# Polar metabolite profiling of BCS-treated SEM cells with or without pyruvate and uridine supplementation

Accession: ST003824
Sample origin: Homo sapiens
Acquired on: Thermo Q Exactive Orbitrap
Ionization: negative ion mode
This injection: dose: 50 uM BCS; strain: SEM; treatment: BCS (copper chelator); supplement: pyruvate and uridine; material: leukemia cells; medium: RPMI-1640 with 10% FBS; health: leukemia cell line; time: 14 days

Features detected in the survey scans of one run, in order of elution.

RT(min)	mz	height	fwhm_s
1.89	195.139	2.3e5	7
1.89	394.025	1.9e5	7
1.92	143.108	7.8e5	6
1.92	792.543	7.1e5	15
1.92	352.981	5.9e5	13
1.92	318.998	5.7e5	9
1.92	332.974	3.4e5	11
1.92	528.273	3.2e5	7
1.92	213.186	2.8e5	13
1.92	257.176	2.0e5	6
1.92	469.365	1.7e5	7
1.94	393.022	8.6e5	9
1.94	257.981	7.8e5	7
1.94	239.060	5.7e5	11
1.94	473.073	2.1e5	4
1.94	277.181	1.4e5	8
1.94	821.579	9.2e5	22
1.94	350.985	7.2e5	10
1.94	269.139	4.8e5	10
1.94	251.483	4.7e5	9
1.94	503.972	4.1e5	9
1.94	722.516	4.0e5	7
1.94	271.228	3.5e5	6
1.94	205.160	3.4e5	12
1.94	249.150	2.9e5	13
1.94	354.101	2.9e5	6
1.94	439.112	2.3e5	9
1.94	338.106	2.0e5	6
1.94	673.485	1.8e5	3
1.94	872.605	1.8e5	15
1.94	241.144	1.8e5	16
1.94	241.181	1.6e5	7
1.94	795.560	1.3e5	13
1.94	215.129	1.3e5	9
1.94	240.059	1.0e5	3
1.96	456.973	1.5e6	9
1.96	349.978	7.6e5	10
1.96	551.957	4.6e5	8
1.96	639.901	4.0e5	11
1.96	252.481	2.1e5	7
1.96	617.477	7.9e4	9
1.97	258.008	5.8e5	7
1.97	193.008	4.8e5	13
1.97	860.616	4.4e5	10
1.97	216.124	3.0e5	9
1.97	168.012	2.9e5	105
1.97	499.100	2.6e5	10
1.97	248.080	2.5e5	7
1.97	211.134	2.3e5	10
1.97	235.134	1.6e5	3
1.97	92.022	1.3e5	22
1.97	402.021	1.3e5	6
1.97	378.023	1.2e5	3
1.97	356.118	1.2e5	3
1.97	200.174	1.1e5	10
1.97	228.205	1.0e5	6
1.97	806.596	9.2e4	12
1.97	285.270	6.4e4	3
1.97	253.181	5.9e4	9
1.99	763.566	1.1e6	15
1.99	185.155	4.8e5	12
1.99	209.155	2.0e5	7
1.99	243.196	1.5e5	5
1.99	255.160	1.4e5	7
1.99	251.165	1.4e5	6
1.99	198.990	1.4e5	31
1.99	285.207	1.3e5	8
1.99	229.144	1.2e5	9
1.99	220.147	1.0e5	4
1.99	251.984	9.7e4	4
1.99	207.139	8.8e4	9
1.99	297.170	8.2e4	6
1.99	229.181	7.8e4	6
1.99	416.947	6.9e4	3
1.99	127.040	6.5e4	33
2.01	500.277	1.1e5	9
2.01	640.905	9.6e4	9
2.01	240.033	8.4e4	6
2.01	226.181	5.2e5	9
2.01	376.973	3.3e5	7
2.01	253.145	2.8e5	9
2.01	861.620	2.0e5	9
2.01	270.171	1.6e5	7
2.01	477.080	9.5e4	7
2.01	746.564	9.4e4	13
2.01	96.977	8.9e4	39
2.01	700.532	6.7e4	6
2.01	790.546	6.1e4	12
2.01	483.170	5.8e4	6
2.03	480.309	1.2e5	8
2.03	485.085	1.1e5	10
2.03	355.966	9.7e4	9
2.03	478.294	5.7e4	7
2.03	376.992	5.7e4	7
2.04	332.984	4.0e5	10
2.04	262.064	3.4e5	8
2.04	591.944	2.1e5	9
2.04	213.150	2.0e5	12
2.04	138.002	1.9e5	9
2.04	482.756	1.4e5	16
2.04	515.991	1.2e5	7
2.04	283.155	7.0e4	9
2.04	197.118	6.1e4	16
2.04	646.617	5.9e4	7
2.06	270.207	8.6e5	7
2.06	498.289	7.3e5	9
2.06	354.962	7.0e5	9
2.06	584.358	3.8e5	9
2.06	221.082	3.2e5	7
2.06	356.959	3.0e5	8
2.06	199.134	1.9e5	16
2.06	155.108	1.4e5	24
2.06	153.092	1.3e5	19
2.06	249.170	1.3e5	12
2.06	306.994	1.1e5	7
2.06	227.038	9.6e4	6
2.06	307.213	9.3e4	9
2.06	240.160	9.2e4	9
2.06	117.056	8.5e4	19
2.06	287.223	6.8e4	9
2.06	970.726	6.1e4	13
2.06	481.246	5.9e4	9
2.08	301.011	1.3e5	9
2.08	582.342	1.1e5	9
2.08	354.000	6.1e4	4
2.09	212.012	1.0e6	7
2.09	149.010	5.3e5	9
2.09	166.040	4.9e5	9
2.09	201.113	4.4e5	10
2.09	177.092	2.6e5	10
2.09	279.044	2.4e5	6
2.09	482.254	2.4e5	16
2.09	74.007	1.5e5	7
2.09	303.948	1.3e5	6
2.09	125.097	9.4e4	13
2.09	446.898	8.7e4	6
2.09	437.267	8.2e4	8
2.09	316.040	8.2e4	9
2.09	279.000	7.6e4	7
2.09	348.996	6.2e4	7
2.11	449.048	1.3e5	9
2.11	242.052	8.3e4	6
2.11	129.019	3.4e5	25
2.11	256.192	2.9e5	6
2.11	556.327	2.6e5	8
2.11	318.968	2.1e5	9
2.11	471.069	1.8e5	9
2.11	362.957	1.6e5	7
2.11	215.165	1.2e5	15
2.11	463.064	1.0e5	9
2.11	211.098	1.0e5	18
2.11	282.021	8.7e4	6
2.11	185.987	8.0e4	7
2.11	323.035	7.7e4	7
2.11	256.155	7.7e4	7
2.11	123.902	6.7e4	16
2.11	315.197	6.3e4	6
2.11	389.126	5.7e4	9
2.13	394.965	5.3e5	6
2.13	344.027	4.3e5	6
2.13	257.981	1.4e5	6
2.13	247.055	5.9e4	9
2.14	168.984	1.3e5	6
2.14	81.046	1.1e5	22
2.14	163.113	1.0e5	34
2.14	100.985	6.7e4	15
2.16	227.129	9.7e4	18
2.16	302.061	6.6e5	16
2.16	272.062	3.8e5	7
2.16	378.023	3.7e5	7
2.16	214.018	2.7e5	7
2.16	199.993	2.2e5	7
2.16	214.181	2.0e5	7
2.16	141.092	2.0e5	21
2.16	307.112	1.6e5	6
2.16	465.018	1.2e5	7
2.16	154.006	1.2e5	6
2.16	170.985	1.1e5	7
2.16	254.052	1.1e5	7
2.16	151.010	1.1e5	6
2.16	778.581	1.1e5	21
2.16	272.050	1.0e5	9
2.16	182.009	9.2e4	24
2.16	263.023	8.7e4	8
2.16	334.033	8.4e4	7
2.16	99.045	7.8e4	51
2.16	213.077	7.6e4	19
2.16	172.958	7.4e4	9
2.16	284.049	7.0e4	7
2.16	752.561	6.5e4	12
2.16	254.022	6.3e4	7
2.16	151.051	6.3e4	7
2.16	92.025	6.0e4	10
2.18	268.028	1.2e5	7
2.18	438.991	1.0e5	14
2.18	349.991	9.7e4	7
2.19	346.051	1.2e6	16
2.19	393.981	7.6e5	7
2.19	197.996	5.8e5	9
2.19	224.039	2.6e5	6
2.19	185.118	2.6e5	22
2.19	136.040	2.1e5	12
2.19	285.218	1.9e5	7
2.19	187.098	1.6e5	59
2.19	131.035	1.4e5	84
2.19	149.036	9.4e4	6
2.19	213.023	8.9e4	7
2.19	289.932	8.7e4	7
2.19	133.087	7.1e4	19
2.19	233.039	7.0e4	8
2.19	489.025	6.4e4	6
2.19	201.150	6.2e4	9
2.21	258.171	1.3e5	6
2.21	321.001	1.2e5	9
2.21	448.307	6.9e5	7
2.21	182.038	5.3e5	9
2.21	184.035	1.8e5	9
2.21	184.017	1.8e5	9
2.21	268.073	1.6e5	7
2.21	243.174	1.3e5	6
2.21	517.988	1.2e5	10
2.21	103.040	1.1e5	13
2.21	260.493	5.8e4	9
2.23	322.073	2.7e5	7
2.24	413.064	4.4e5	6
2.24	295.898	4.3e5	9
2.24	366.063	3.4e5	6
2.24	159.103	1.6e5	21
2.24	197.082	1.0e5	19
2.24	241.192	8.8e4	6
2.24	330.011	6.4e4	4
2.24	261.491	5.7e4	9
2.26	312.055	5.5e5	8
2.26	268.064	1.7e5	9
2.26	265.029	1.6e5	7
2.26	148.987	1.4e5	10
2.26	536.043	1.3e5	6
2.26	170.028	8.9e4	15
2.26	137.940	8.1e4	18
2.26	139.076	6.4e4	15
2.28	514.284	1.6e5	6
2.28	681.047	1.3e5	6
2.29	171.103	7.9e5	18
2.29	178.984	4.0e5	7
2.29	561.970	3.1e5	7
2.29	318.985	2.8e5	7
2.29	468.953	2.4e5	4
2.29	449.048	2.1e5	7
2.29	185.028	2.1e5	7
2.29	150.020	2.0e5	7
2.29	547.952	2.0e5	6
2.29	145.087	2.0e5	10
2.29	178.928	1.6e5	13
2.29	213.113	1.2e5	7
2.29	111.045	1.0e5	12
2.29	185.987	7.2e4	15
2.29	274.000	7.1e4	6
2.29	143.035	6.9e4	18
2.29	415.009	6.3e4	7
2.29	262.974	5.8e4	4
2.31	285.994	1.2e5	7
2.31	245.039	5.7e4	6
2.31	276.011	5.7e5	5
2.31	277.010	3.5e5	4
2.31	178.985	3.2e5	12
2.31	148.988	2.1e5	18
2.31	241.084	2.1e5	4
2.31	207.012	1.8e5	7
2.31	127.076	1.8e5	12
2.31	187.134	1.4e5	9
2.31	425.081	1.3e5	4
2.31	381.092	1.1e5	4
2.31	355.224	1.1e5	6
2.31	527.033	1.0e5	4
2.31	350.045	1.0e5	4
2.31	175.098	8.7e4	6
2.31	281.160	8.7e4	4
2.31	123.009	8.5e4	33
2.31	527.972	8.2e4	4
2.31	513.994	7.9e4	6
2.31	167.071	7.9e4	13
2.31	141.056	6.1e4	19
2.33	277.029	1.0e6	6
2.33	279.992	1.0e6	6
2.33	270.044	1.6e5	4
2.33	480.975	1.2e5	3
2.33	529.997	1.0e5	6
2.33	285.126	1.0e5	4
2.33	423.965	9.5e4	6
2.33	399.048	7.7e4	3
2.33	434.022	6.4e4	4
2.33	553.029	5.8e4	6
2.34	214.145	1.1e6	4
2.34	177.031	1.1e6	7
2.34	518.051	8.8e5	4
2.34	560.993	7.9e5	3
2.34	126.996	7.0e5	6
2.34	206.004	6.4e5	6
2.34	157.087	5.0e5	26
2.34	197.012	4.7e5	6
2.34	173.118	4.3e5	7
2.34	515.981	4.2e5	4
2.34	183.103	4.1e5	7
2.34	443.038	3.8e5	4
2.34	398.230	3.6e5	4
2.34	256.155	3.3e5	4
2.34	151.051	3.3e5	6
2.34	176.035	3.2e5	6
2.34	163.076	2.6e5	7
2.34	421.017	2.5e5	4
2.34	258.171	2.5e5	6
2.34	137.036	2.0e5	9
2.34	545.973	1.9e5	4
2.34	483.023	1.9e5	17
2.34	199.098	1.8e5	24
2.34	526.165	1.7e5	3
2.34	464.302	1.7e5	2
2.34	88.004	1.4e5	74
2.34	167.017	1.4e5	6
2.34	219.023	1.4e5	7
2.34	146.025	1.4e5	21
2.34	302.990	1.1e5	6
2.34	373.992	1.1e5	4
2.34	215.092	1.0e5	7
2.34	172.106	1.0e5	10
2.34	364.061	9.7e4	4
2.34	334.050	9.5e4	4
2.34	547.077	9.4e4	9
2.34	244.155	8.9e4	4
2.34	166.015	8.7e4	12
2.34	362.994	8.7e4	4
2.34	243.124	8.3e4	3
2.34	419.003	8.0e4	4
2.34	221.999	7.8e4	3
2.34	336.996	7.8e4	10
2.34	352.047	7.6e4	3
2.34	96.009	6.5e4	17
2.34	263.013	6.3e4	4
2.34	482.972	6.2e4	4
2.34	522.237	6.1e4	11
2.34	623.096	5.8e4	3
2.34	308.234	5.8e4	4
2.36	461.041	1.1e6	6
2.36	475.110	2.6e5	3
2.36	241.144	2.3e5	4
2.36	385.035	1.6e5	6
2.36	497.092	1.5e5	3
2.36	435.032	9.0e4	6
2.36	575.995	7.3e4	6
2.36	143.108	1.1e6	6
2.36	519.069	7.8e5	6
2.36	260.028	5.7e5	5
2.36	490.881	4.4e5	3
2.36	143.071	2.6e5	49
2.36	169.087	2.3e5	20
2.36	128.035	2.2e5	96
2.36	185.082	2.2e5	49
2.36	136.054	1.9e5	6
2.36	549.950	1.9e5	4
2.36	536.095	1.9e5	4
2.36	131.071	1.7e5	39
2.36	254.698	1.6e5	4
2.36	312.996	1.5e5	14
2.36	232.024	1.3e5	4
2.36	577.123	1.2e5	6
2.36	742.955	1.1e5	6
2.36	646.988	1.1e5	6
2.36	429.022	9.6e4	6
2.36	229.023	9.2e4	3
2.36	348.978	9.0e4	4
2.36	125.061	8.0e4	21
2.36	257.176	7.1e4	4
2.36	261.134	6.8e4	4
2.36	346.981	6.4e4	7
2.36	339.157	6.1e4	5
2.38	243.160	8.5e4	7
2.38	395.968	5.7e4	14
2.39	75.009	1.1e6	191
2.39	185.112	1.6e5	87
2.39	541.050	9.3e4	7
2.39	347.018	7.2e4	6
2.39	200.129	6.9e4	11
2.39	344.036	6.2e4	6
2.39	112.040	6.2e4	7
2.39	426.937	5.9e4	8
2.41	716.526	6.2e4	9
2.44	93.034	3.1e5	28
2.44	411.038	7.4e4	17
2.44	154.015	7.3e4	6
2.46	155.071	1.2e5	52
2.49	172.991	1.4e5	12
2.49	127.004	6.4e4	9
2.49	130.017	6.2e4	8
2.51	147.056	9.7e4	11
2.51	136.016	9.3e4	8
2.51	151.001	5.8e4	11
2.54	151.040	4.0e5	81
2.54	148.945	1.3e5	21
2.54	179.058	1.1e5	6
2.54	116.035	7.6e4	9
